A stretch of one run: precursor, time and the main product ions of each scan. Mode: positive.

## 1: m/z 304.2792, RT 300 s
102.091 = 21; 121.098 = 16; 134.100 = 26; 177.004 = 42; 191.035 = 15;
224.896 = 33; 234.059 = 13; 243.076 = 34; 268.258 = 30; 269.269 = 19;
275.004 = 20; 285.244 = 16; 286.270 = 31; 294.912 = 26; 304.281 = 100

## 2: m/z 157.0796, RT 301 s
97.957 = 100; 99.932 = 49; 106.967 = 69; 128.955 = 17; 138.989 = 47

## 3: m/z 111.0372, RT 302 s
88.024 = 100; 96.010 = 47; 97.030 = 32; 99.011 = 35

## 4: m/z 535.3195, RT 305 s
89.059 = 4; 103.075 = 4; 113.063 = 3; 117.089 = 11; 133.086 = 9;
147.100 = 6; 148.108 = 4; 161.116 = 5; 175.112 = 3; 211.140 = 4;
231.148 = 3; 235.899 = 3; 257.132 = 3; 531.942 = 3; 532.317 = 9;
532.848 = 11; 533.346 = 5; 535.325 = 100

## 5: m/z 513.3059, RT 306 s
87.043 = 9; 89.062 = 9; 103.075 = 14; 117.091 = 22; 147.100 = 25;
150.100 = 10; 167.100 = 8; 173.113 = 15; 179.127 = 8; 228.129 = 8;
356.168 = 11; 388.781 = 9; 424.160 = 11; 443.455 = 8; 454.821 = 8;
492.116 = 8; 510.303 = 18; 513.310 = 100

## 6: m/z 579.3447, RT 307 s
117.090 = 9; 147.099 = 7; 179.151 = 6; 193.135 = 5; 202.113 = 5;
253.169 = 6; 282.176 = 6; 290.888 = 5; 364.175 = 6; 367.899 = 6;
375.296 = 5; 399.359 = 6; 407.224 = 5; 449.081 = 5; 505.823 = 6;
575.813 = 6; 576.339 = 6; 579.352 = 100

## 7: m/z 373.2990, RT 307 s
254.246 = 100; 255.250 = 14; 313.211 = 10; 314.216 = 4; 373.304 = 58

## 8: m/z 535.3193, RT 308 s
89.061 = 28; 103.078 = 54; 115.072 = 29; 117.089 = 47; 131.104 = 39;
133.085 = 100; 216.103 = 25; 221.135 = 29; 253.158 = 24; 303.891 = 28;
321.191 = 29; 342.854 = 32; 347.203 = 35; 461.331 = 32; 461.443 = 25;
479.312 = 27; 524.787 = 23; 532.824 = 27

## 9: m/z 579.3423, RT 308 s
103.082 = 51; 117.089 = 100; 131.104 = 64; 133.089 = 35; 147.100 = 37;
172.109 = 38; 174.118 = 35; 178.113 = 38; 205.146 = 35; 223.143 = 36;
325.883 = 43; 358.241 = 43; 380.465 = 41; 508.377 = 39; 525.795 = 41;
576.338 = 41; 576.836 = 41; 576.869 = 58

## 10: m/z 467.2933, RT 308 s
89.066 = 58; 103.076 = 80; 131.069 = 93; 161.114 = 100; 173.118 = 57;
177.111 = 80; 210.102 = 47; 290.893 = 72; 311.203 = 60; 335.212 = 52;
340.878 = 47; 341.890 = 47; 386.900 = 54; 392.810 = 52; 413.815 = 72;
422.231 = 46; 446.839 = 57; 464.873 = 78

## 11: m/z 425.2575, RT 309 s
133.086 = 63; 172.105 = 71; 199.168 = 68; 205.145 = 57; 282.877 = 89;
299.905 = 69; 314.851 = 77; 339.910 = 75; 356.855 = 84; 369.880 = 77;
372.824 = 67; 376.913 = 89; 385.371 = 91; 387.846 = 65; 388.888 = 63;
390.210 = 82; 397.299 = 91; 423.233 = 100

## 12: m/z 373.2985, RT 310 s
157.085 = 13; 209.120 = 9; 254.247 = 100; 254.918 = 8; 255.251 = 8;
259.115 = 5; 295.195 = 17; 311.811 = 9; 313.213 = 16; 314.221 = 9;
314.845 = 8; 317.195 = 14; 363.015 = 18; 371.206 = 13

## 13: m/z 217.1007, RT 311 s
165.163 = 2; 201.101 = 6; 206.834 = 2; 217.103 = 100

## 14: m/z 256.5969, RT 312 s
107.086 = 39; 110.977 = 13; 116.986 = 16; 124.989 = 17; 128.988 = 18;
135.079 = 100; 161.007 = 16; 161.996 = 19; 169.049 = 21; 177.007 = 20;
178.058 = 14; 203.021 = 21; 236.088 = 32; 236.180 = 18; 237.224 = 14;
239.150 = 14; 245.093 = 85; 251.070 = 15

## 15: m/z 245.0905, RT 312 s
119.090 = 52; 138.031 = 80; 143.997 = 46; 162.004 = 73; 163.024 = 46;
169.050 = 73; 173.011 = 37; 177.899 = 92; 187.068 = 57; 209.155 = 89;
211.051 = 11; 227.085 = 78; 227.211 = 100; 236.856 = 20

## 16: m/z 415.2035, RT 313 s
105.068 = 17; 107.082 = 15; 117.069 = 12; 119.084 = 100; 120.090 = 12;
131.071 = 16; 135.076 = 19; 177.935 = 22; 205.162 = 13; 254.871 = 17;
270.912 = 20; 311.258 = 17; 315.159 = 14; 326.214 = 15; 335.138 = 18;
345.209 = 17; 350.881 = 17; 395.144 = 13

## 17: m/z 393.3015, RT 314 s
106.087 = 18; 110.076 = 15; 126.049 = 28; 147.106 = 15; 161.006 = 19;
169.139 = 14; 220.907 = 16; 268.263 = 81; 269.264 = 15; 290.243 = 91;
307.366 = 15; 322.932 = 17; 335.301 = 100; 336.313 = 44; 345.209 = 15;
353.212 = 15; 375.975 = 23; 391.155 = 15

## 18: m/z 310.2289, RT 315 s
85.068 = 86; 112.087 = 12; 137.021 = 55; 142.996 = 75; 143.018 = 100;
213.922 = 55; 243.249 = 17; 246.889 = 69; 248.924 = 69; 268.922 = 65;
273.182 = 45; 288.918 = 18; 298.147 = 57; 302.013 = 82

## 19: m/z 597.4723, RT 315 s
87.081 = 17; 103.075 = 50; 117.088 = 100; 133.084 = 22; 147.101 = 61;
161.115 = 29; 177.110 = 16; 191.111 = 11; 225.140 = 11; 234.167 = 13;
310.233 = 42; 312.205 = 16; 455.808 = 11; 491.597 = 15; 593.348 = 14;
594.842 = 13; 595.342 = 28; 595.678 = 14

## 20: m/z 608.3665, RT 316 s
101.056 = 3; 103.076 = 12; 117.089 = 11; 133.085 = 3; 147.100 = 8;
161.116 = 3; 165.117 = 3; 191.126 = 5; 209.122 = 3; 267.173 = 2;
279.185 = 2; 297.175 = 4; 345.196 = 2; 605.374 = 3; 605.892 = 12;
606.362 = 6; 606.399 = 8; 608.371 = 100

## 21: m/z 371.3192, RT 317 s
268.262 = 100; 269.266 = 16; 270.268 = 3

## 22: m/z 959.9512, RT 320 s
175.083 = 60; 309.147 = 62; 442.484 = 78; 456.195 = 46; 496.770 = 55;
522.333 = 57; 574.261 = 41; 628.338 = 58; 635.129 = 54; 642.396 = 74;
690.704 = 83; 691.334 = 42; 767.140 = 43; 768.192 = 69; 790.481 = 67;
866.625 = 100; 897.319 = 51; 918.796 = 45

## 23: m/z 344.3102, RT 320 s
77.006 = 7; 97.080 = 7; 225.224 = 16; 240.234 = 10; 263.171 = 10;
269.260 = 10; 278.283 = 18; 279.292 = 7; 289.272 = 8; 290.278 = 8;
308.295 = 100; 309.295 = 28; 316.993 = 11; 325.249 = 7; 326.256 = 7;
326.302 = 24; 327.181 = 7; 342.375 = 12

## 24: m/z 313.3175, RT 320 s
103.052 = 7; 141.161 = 6; 178.046 = 6; 195.135 = 5; 203.912 = 6;
211.209 = 4; 235.207 = 7; 249.072 = 6; 255.052 = 6; 264.872 = 7;
268.160 = 5; 268.262 = 67; 269.267 = 14; 269.310 = 6; 276.906 = 10;
278.923 = 5; 311.245 = 8; 313.320 = 100

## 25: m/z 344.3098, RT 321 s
193.859 = 6; 233.144 = 5; 240.235 = 6; 268.262 = 5; 269.266 = 9;
278.281 = 18; 288.266 = 5; 301.292 = 5; 306.296 = 5; 308.294 = 100;
309.297 = 18; 325.253 = 7; 326.261 = 7; 326.299 = 29; 327.299 = 5;
337.658 = 5; 342.353 = 18; 342.388 = 6

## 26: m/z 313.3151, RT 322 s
92.057 = 10; 166.030 = 3; 195.137 = 10; 247.021 = 8; 259.003 = 8;
268.263 = 68; 269.275 = 24; 276.903 = 8; 278.227 = 8; 279.122 = 17;
282.170 = 5; 284.904 = 15; 294.893 = 12; 295.033 = 13; 299.911 = 15;
311.235 = 8; 313.319 = 100

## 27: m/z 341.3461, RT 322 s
103.124 = 16; 125.042 = 10; 135.038 = 9; 242.933 = 17; 268.262 = 100;
269.260 = 39; 269.912 = 11; 277.100 = 16; 278.992 = 12; 291.274 = 13;
306.274 = 14; 308.286 = 12; 308.314 = 10; 308.902 = 18; 326.308 = 10;
333.113 = 10; 339.106 = 25; 339.286 = 24

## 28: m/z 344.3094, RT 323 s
81.074 = 16; 97.102 = 19; 109.063 = 13; 263.279 = 12; 269.265 = 21;
278.276 = 13; 279.283 = 20; 297.114 = 14; 306.283 = 17; 308.292 = 100;
308.905 = 15; 309.284 = 25; 310.311 = 11; 316.168 = 14; 326.294 = 12;
326.323 = 12; 342.188 = 18; 344.311 = 48

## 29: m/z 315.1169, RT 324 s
88.070 = 3; 149.059 = 100; 150.062 = 8; 191.071 = 3; 249.901 = 2;
268.267 = 3; 279.223 = 2; 299.263 = 3; 307.931 = 2; 313.323 = 11;
313.366 = 2

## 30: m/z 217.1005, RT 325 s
105.033 = 13; 164.973 = 4; 179.008 = 8; 195.042 = 8; 204.048 = 5;
217.103 = 100

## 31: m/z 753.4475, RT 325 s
103.072 = 64; 133.087 = 93; 249.171 = 52; 263.181 = 58; 276.140 = 49;
291.107 = 99; 319.169 = 66; 411.260 = 64; 513.775 = 54; 520.283 = 55;
541.353 = 55; 567.715 = 58; 577.801 = 100; 581.310 = 68; 598.152 = 52;
619.230 = 53; 650.432 = 60; 750.445 = 57

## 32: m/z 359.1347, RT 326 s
136.924 = 6; 154.928 = 9; 163.077 = 9; 172.941 = 11; 190.951 = 21;
208.959 = 9; 241.194 = 7; 273.130 = 6; 305.104 = 14; 306.115 = 7;
323.117 = 9; 324.130 = 12; 341.132 = 83; 342.135 = 13; 343.125 = 11;
343.167 = 9; 343.354 = 9; 359.137 = 100

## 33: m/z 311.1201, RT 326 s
101.930 = 3; 111.113 = 6; 123.116 = 8; 142.941 = 32; 144.932 = 6;
160.948 = 6; 176.105 = 5; 176.149 = 6; 242.097 = 2; 258.128 = 7;
263.146 = 4; 263.196 = 4; 268.268 = 10; 272.007 = 2; 284.164 = 5;
311.124 = 100

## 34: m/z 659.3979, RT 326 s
101.059 = 3; 103.076 = 9; 117.091 = 12; 133.089 = 4; 175.115 = 4;
177.113 = 4; 191.124 = 9; 205.144 = 8; 235.151 = 3; 249.158 = 3;
267.187 = 4; 282.168 = 3; 418.497 = 3; 656.396 = 3; 656.924 = 9;
657.391 = 5; 657.435 = 9; 659.407 = 100

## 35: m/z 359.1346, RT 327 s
136.919 = 12; 138.915 = 5; 154.933 = 7; 172.939 = 13; 178.107 = 12;
190.952 = 47; 208.964 = 15; 223.131 = 7; 269.911 = 7; 271.928 = 7;
305.117 = 8; 323.115 = 16; 341.128 = 100; 341.245 = 9; 341.320 = 7;
342.135 = 19; 342.261 = 9; 359.138 = 68

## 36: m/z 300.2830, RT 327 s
86.065 = 7; 96.126 = 6; 97.101 = 4; 109.102 = 6; 230.142 = 6;
240.275 = 4; 246.908 = 5; 247.237 = 3; 252.179 = 3; 252.267 = 15;
253.263 = 5; 264.273 = 8; 265.246 = 4; 268.260 = 5; 282.278 = 100;
283.177 = 8; 283.283 = 12; 300.287 = 28

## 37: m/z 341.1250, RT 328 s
123.124 = 38; 136.919 = 33; 154.935 = 22; 190.950 = 100; 208.958 = 60;
250.936 = 31; 268.267 = 92; 283.880 = 35; 288.888 = 34; 292.922 = 46;
308.861 = 37; 314.692 = 46; 320.900 = 38; 323.116 = 74; 324.123 = 32;
325.875 = 33; 335.181 = 31; 339.240 = 34

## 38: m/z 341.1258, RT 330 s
152.950 = 26; 190.953 = 26; 190.975 = 26; 208.961 = 21; 268.263 = 100;
284.876 = 16; 291.888 = 25; 300.916 = 29; 310.137 = 27; 311.888 = 28;
317.164 = 19; 318.935 = 21; 321.258 = 18; 323.125 = 20; 326.886 = 34;
338.902 = 18; 339.252 = 49; 341.125 = 100

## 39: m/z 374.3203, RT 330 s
85.029 = 7; 153.156 = 12; 191.052 = 7; 202.109 = 12; 229.072 = 8;
254.239 = 14; 255.230 = 100; 256.241 = 31; 271.088 = 9; 294.123 = 9;
305.985 = 5; 306.940 = 7; 312.253 = 5; 329.990 = 12; 336.890 = 6;
372.228 = 8; 372.315 = 15; 374.320 = 77

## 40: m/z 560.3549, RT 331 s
89.062 = 13; 103.074 = 100; 117.090 = 27; 131.082 = 14; 133.086 = 71;
134.091 = 19; 147.113 = 16; 161.118 = 16; 161.170 = 14; 177.112 = 52;
221.137 = 14; 223.137 = 18; 260.157 = 13; 269.156 = 22; 295.360 = 15;
411.878 = 14; 495.807 = 17; 557.330 = 14

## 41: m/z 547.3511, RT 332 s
87.079 = 14; 89.060 = 43; 103.075 = 100; 117.090 = 74; 133.084 = 55;
147.103 = 35; 158.093 = 13; 161.114 = 38; 177.111 = 20; 191.129 = 22;
205.147 = 13; 223.153 = 13; 235.154 = 21; 249.167 = 25; 297.188 = 15;
306.161 = 14; 351.228 = 18; 363.278 = 13

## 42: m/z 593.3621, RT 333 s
89.061 = 13; 103.071 = 12; 132.078 = 13; 172.111 = 14; 177.110 = 19;
190.947 = 12; 222.027 = 14; 256.106 = 14; 275.167 = 11; 341.245 = 11;
383.272 = 14; 388.249 = 12; 418.854 = 11; 453.309 = 15; 478.768 = 14;
491.251 = 12; 590.877 = 33; 593.370 = 100

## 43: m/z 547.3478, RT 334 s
103.075 = 100; 117.093 = 60; 123.112 = 30; 131.108 = 30; 133.088 = 72;
161.116 = 30; 163.092 = 29; 172.108 = 32; 177.108 = 34; 191.124 = 42;
193.130 = 30; 231.139 = 49; 243.117 = 29; 255.152 = 41; 333.864 = 31;
441.857 = 37; 521.333 = 37; 525.670 = 44

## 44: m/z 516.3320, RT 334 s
103.075 = 100; 104.077 = 35; 131.106 = 46; 133.085 = 93; 145.107 = 27;
147.102 = 28; 164.106 = 28; 191.131 = 29; 207.150 = 37; 219.156 = 31;
221.142 = 26; 271.152 = 26; 367.230 = 29; 381.253 = 28; 419.351 = 29;
436.838 = 33; 498.488 = 27; 507.503 = 62

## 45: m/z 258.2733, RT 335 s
95.047 = 57; 120.998 = 100; 151.146 = 65; 153.186 = 52; 166.099 = 38;
167.070 = 15; 194.908 = 35; 207.044 = 23; 218.934 = 52; 220.967 = 78;
222.190 = 18; 230.923 = 57; 240.147 = 65; 240.936 = 81; 242.045 = 45;
247.915 = 51

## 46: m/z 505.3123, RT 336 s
89.057 = 43; 91.067 = 16; 117.089 = 27; 133.085 = 30; 147.100 = 27;
175.134 = 16; 191.122 = 23; 199.097 = 17; 207.130 = 16; 247.084 = 17;
320.172 = 16; 354.339 = 16; 372.830 = 17; 380.401 = 21; 415.201 = 16;
502.299 = 40; 502.368 = 19; 505.319 = 100

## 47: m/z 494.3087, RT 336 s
103.075 = 100; 117.089 = 48; 131.109 = 22; 133.090 = 33; 135.089 = 26;
140.093 = 30; 145.119 = 42; 161.113 = 24; 177.111 = 54; 185.118 = 25;
187.114 = 33; 249.142 = 27; 264.182 = 23; 320.852 = 22; 420.239 = 23;
429.737 = 22; 446.800 = 25; 494.302 = 33

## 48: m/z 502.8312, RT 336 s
87.045 = 83; 89.059 = 100; 103.076 = 60; 105.078 = 44; 117.088 = 77;
131.108 = 86; 133.085 = 98; 147.101 = 53; 177.111 = 84; 187.109 = 45;
191.127 = 61; 287.139 = 45; 307.180 = 45; 307.210 = 50; 350.198 = 55;
369.873 = 44; 427.288 = 42; 452.921 = 43

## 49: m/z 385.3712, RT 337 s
133.061 = 10; 194.914 = 11; 205.894 = 9; 220.872 = 12; 247.080 = 8;
248.953 = 13; 270.096 = 10; 281.873 = 10; 294.278 = 9; 301.902 = 12;
312.289 = 100; 313.296 = 14; 339.381 = 8; 347.217 = 10; 348.166 = 12;
366.871 = 8; 383.309 = 14; 383.350 = 10

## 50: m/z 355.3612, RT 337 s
225.225 = 9; 236.861 = 10; 240.917 = 10; 247.242 = 7; 265.242 = 6;
282.279 = 100; 283.276 = 21; 284.290 = 6; 308.855 = 8; 311.125 = 5;
312.203 = 5; 313.101 = 5; 313.168 = 9; 322.307 = 7; 327.921 = 6;
336.903 = 7; 353.187 = 5; 353.268 = 12

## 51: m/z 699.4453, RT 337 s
89.060 = 38; 103.073 = 75; 117.090 = 96; 131.109 = 53; 133.083 = 100;
147.103 = 39; 161.115 = 60; 189.141 = 40; 202.110 = 40; 209.123 = 39;
253.152 = 41; 435.263 = 55; 519.332 = 37; 576.433 = 43; 660.281 = 58;
683.405 = 38; 697.070 = 45; 697.400 = 60

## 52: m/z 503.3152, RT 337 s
101.055 = 4; 117.089 = 13; 131.104 = 7; 147.103 = 5; 177.110 = 5;
191.128 = 6; 199.167 = 7; 223.130 = 4; 233.152 = 4; 284.878 = 5;
306.871 = 5; 339.233 = 5; 359.865 = 4; 364.221 = 4; 400.465 = 6;
401.216 = 6; 453.296 = 4; 503.322 = 100

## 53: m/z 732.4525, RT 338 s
103.084 = 8; 104.081 = 6; 125.100 = 9; 171.167 = 7; 191.128 = 6;
206.049 = 8; 217.150 = 8; 340.125 = 7; 404.925 = 9; 442.934 = 6;
449.938 = 7; 462.782 = 9; 488.201 = 7; 553.266 = 6; 567.578 = 6;
729.988 = 16; 730.471 = 9; 732.454 = 100

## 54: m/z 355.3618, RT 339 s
95.079 = 6; 112.006 = 6; 142.146 = 6; 149.133 = 5; 198.999 = 7;
200.233 = 8; 234.225 = 7; 246.230 = 5; 282.277 = 100; 283.334 = 6;
290.891 = 7; 299.904 = 6; 308.911 = 7; 309.897 = 7; 321.211 = 6;
331.236 = 8; 345.862 = 6; 347.379 = 6

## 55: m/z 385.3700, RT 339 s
177.074 = 12; 236.862 = 13; 242.901 = 11; 245.082 = 10; 268.263 = 10;
282.283 = 9; 283.888 = 13; 285.174 = 15; 308.001 = 11; 311.821 = 10;
312.254 = 13; 312.290 = 100; 313.293 = 28; 317.213 = 11; 322.311 = 9;
327.887 = 20; 350.869 = 9; 368.876 = 36

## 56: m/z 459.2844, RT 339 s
89.076 = 36; 105.072 = 39; 117.089 = 100; 133.084 = 43; 159.114 = 35;
226.215 = 37; 245.154 = 43; 252.163 = 59; 282.287 = 58; 305.120 = 42;
319.149 = 50; 347.218 = 40; 357.872 = 45; 360.863 = 40; 421.514 = 58;
440.249 = 41; 441.030 = 38; 447.982 = 46

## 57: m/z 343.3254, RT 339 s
168.928 = 26; 188.950 = 30; 233.187 = 15; 236.233 = 15; 248.938 = 16;
255.218 = 39; 269.264 = 24; 271.180 = 23; 282.286 = 100; 283.278 = 41;
314.787 = 7; 327.218 = 8; 327.325 = 6; 341.359 = 45

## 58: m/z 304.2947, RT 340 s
91.055 = 5; 145.129 = 1; 168.096 = 1; 207.048 = 1; 212.237 = 19;
213.241 = 2; 214.247 = 1; 241.033 = 1; 248.857 = 1; 270.910 = 1;
304.299 = 100

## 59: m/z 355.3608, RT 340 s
95.086 = 10; 165.132 = 8; 205.089 = 10; 230.856 = 7; 263.003 = 7;
272.922 = 10; 282.279 = 100; 283.281 = 6; 293.340 = 10; 298.917 = 7;
300.902 = 8; 308.899 = 9; 310.906 = 13; 313.205 = 7; 329.876 = 9;
338.901 = 15; 349.221 = 6; 353.267 = 8

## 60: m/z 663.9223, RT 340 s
89.059 = 42; 101.058 = 57; 104.076 = 85; 133.084 = 86; 187.115 = 40;
221.132 = 37; 224.083 = 45; 249.119 = 39; 304.677 = 36; 389.212 = 39;
413.753 = 37; 452.385 = 44; 480.466 = 49; 535.846 = 40; 591.756 = 48;
621.717 = 40; 661.974 = 51; 663.920 = 100

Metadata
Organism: Homo sapiens
Acquired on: maXis
Preparation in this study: Skin swabbed with moist swab (50% ethanol), extracted in ethanol-water 1:1, internal standards sulfadimethoxine and sulfachloropyridazine; reverse phase C18, ESI positive, maXis QTOF.
Clinical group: healthy
Extract: ethanol-water 1:1
Material: facial skin swab
Method: C18 reverse phase, ESI positive, maXis
Title: Shiseido skin samples
Accession: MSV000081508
